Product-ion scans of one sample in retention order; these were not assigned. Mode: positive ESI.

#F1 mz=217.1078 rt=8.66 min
(80.950 17)
(200.122 8)
(217.105 100)

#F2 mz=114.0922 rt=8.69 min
(114.090 100)

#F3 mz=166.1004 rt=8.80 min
(124.089 100)
(125.082 34)
(148.089 72)

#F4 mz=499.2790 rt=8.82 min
(115.109 10)
(180.869 5)
(208.899 2)
(222.104 2)
(226.936 5)
(227.958 6)
(233.172 9)
(273.109 6)
(284.819 12)
(285.814 6)
(286.823 3)
(290.835 7)
(302.826 6)
(333.833 5)
(334.893 8)
(347.246 4)
(348.803 5)
(353.097 4)
(414.270 4)
(428.839 5)
(432.755 4)
(441.106 7)
(455.312 7)
(478.214 9)
(479.299 8)
(491.369 4)
(496.299 10)
(496.523 2)
(497.261 7)
(497.343 6)
(497.367 4)
(499.276 100)

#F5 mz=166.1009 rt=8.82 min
(165.083 13)
(165.118 30)
(165.136 18)
(166.094 100)

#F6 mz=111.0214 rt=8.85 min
(110.071 70)
(110.095 37)
(111.055 55)
(111.092 100)

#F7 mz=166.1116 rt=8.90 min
(124.088 100)
(125.070 15)
(150.131 40)

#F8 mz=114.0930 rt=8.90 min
(113.072 14)
(113.117 17)
(114.036 12)
(114.051 16)
(114.090 100)

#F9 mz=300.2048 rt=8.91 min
(89.063 3)
(133.089 25)
(177.110 27)
(205.110 18)
(277.916 13)
(278.762 3)
(279.279 5)
(283.179 100)
(284.183 16)

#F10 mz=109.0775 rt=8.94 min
(80.466 3)
(99.530 18)
(109.077 100)

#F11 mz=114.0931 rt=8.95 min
(113.109 15)
(114.069 21)
(114.092 100)

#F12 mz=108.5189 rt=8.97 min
(74.944 100)

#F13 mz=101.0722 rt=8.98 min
(92.783 4)
(101.072 100)

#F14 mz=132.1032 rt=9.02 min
(86.094 12)
(100.015 15)
(101.013 17)
(132.100 100)

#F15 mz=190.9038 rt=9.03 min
(118.967 97)
(167.944 71)
(172.218 100)
(174.088 85)
(174.135 76)

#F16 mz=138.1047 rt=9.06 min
(91.593 4)
(120.090 32)
(138.106 100)

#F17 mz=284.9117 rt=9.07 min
(90.975 73)
(116.975 47)
(150.933 81)
(158.960 52)
(168.141 55)
(184.887 41)
(220.857 90)
(221.117 47)
(230.858 48)
(232.898 89)
(234.899 73)
(243.885 80)
(251.909 65)
(261.897 56)
(267.143 16)
(279.904 100)
(281.911 49)
(283.188 48)

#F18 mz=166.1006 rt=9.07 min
(107.976 24)
(109.074 33)
(124.086 68)
(125.070 5)
(125.966 4)
(147.097 23)
(149.063 12)
(166.099 100)

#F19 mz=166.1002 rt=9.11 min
(80.949 28)
(94.126 5)
(124.078 34)
(125.105 18)
(126.059 30)
(147.950 24)
(149.090 26)
(166.099 100)

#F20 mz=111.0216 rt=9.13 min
(97.958 67)
(99.869 18)
(100.012 100)

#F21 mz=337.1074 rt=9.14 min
(211.073 16)
(263.090 14)
(337.107 100)

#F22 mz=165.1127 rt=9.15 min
(120.970 12)
(124.086 61)
(136.959 13)
(147.093 7)
(148.088 15)
(149.067 19)
(165.114 100)

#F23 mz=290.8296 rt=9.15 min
(138.975 25)
(176.083 25)
(192.061 20)
(274.107 19)
(289.130 100)

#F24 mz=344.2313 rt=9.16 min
(90.975 14)
(133.087 27)
(158.963 13)
(188.908 14)
(280.073 4)
(327.203 100)
(344.233 18)

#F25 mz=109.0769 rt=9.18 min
(100.512 35)
(109.076 100)

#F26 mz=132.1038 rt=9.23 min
(86.096 42)
(111.019 44)
(117.050 42)
(117.959 45)
(132.102 100)

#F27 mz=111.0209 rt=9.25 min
(97.012 100)

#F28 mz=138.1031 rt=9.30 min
(110.077 21)
(138.101 100)

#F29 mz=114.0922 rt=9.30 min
(114.063 33)
(114.092 100)
(114.136 6)

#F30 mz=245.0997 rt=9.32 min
(175.949 17)
(199.983 21)
(209.032 19)
(245.096 100)

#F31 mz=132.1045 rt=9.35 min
(97.948 30)
(111.027 37)
(114.956 24)
(119.960 26)
(132.102 100)

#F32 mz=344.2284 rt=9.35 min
(89.063 26)
(140.070 34)
(158.965 29)
(175.061 26)
(221.128 38)
(255.165 28)
(274.896 10)
(275.164 28)
(284.816 13)
(301.202 26)
(321.830 19)
(323.104 27)
(327.202 100)
(328.203 9)
(344.231 21)

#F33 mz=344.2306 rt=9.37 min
(80.950 25)
(133.087 48)
(215.092 41)
(255.113 22)
(273.166 14)
(283.185 28)
(327.196 100)

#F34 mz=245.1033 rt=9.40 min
(124.088 18)
(161.094 16)
(171.102 20)
(179.982 19)
(201.114 18)
(202.160 10)
(245.104 100)

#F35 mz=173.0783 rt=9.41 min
(154.418 16)
(155.190 9)
(173.081 100)

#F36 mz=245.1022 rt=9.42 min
(124.085 100)

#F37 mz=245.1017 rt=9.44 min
(107.965 20)
(124.086 15)
(197.990 26)
(226.957 25)
(243.124 16)
(245.100 100)

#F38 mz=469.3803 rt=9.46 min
(104.972 15)
(107.967 15)
(132.987 12)
(168.967 13)
(198.965 9)
(287.177 28)
(302.815 6)
(313.869 9)
(422.792 13)
(439.151 7)
(464.552 3)
(467.364 8)
(469.384 100)

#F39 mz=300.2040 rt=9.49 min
(160.002 27)
(177.117 37)
(252.873 19)
(277.904 18)
(283.172 100)
(283.868 6)
(284.178 23)

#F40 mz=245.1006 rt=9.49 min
(124.087 23)
(188.123 24)
(190.105 28)
(228.979 4)
(245.102 100)

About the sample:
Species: Homo sapiens
Mass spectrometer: maXis
Extract: ethanol-water 1:1
Clinical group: healthy
Method: C18 reverse phase, ESI positive, maXis
Material: facial skin swab
Title: Shiseido skin samples
Repository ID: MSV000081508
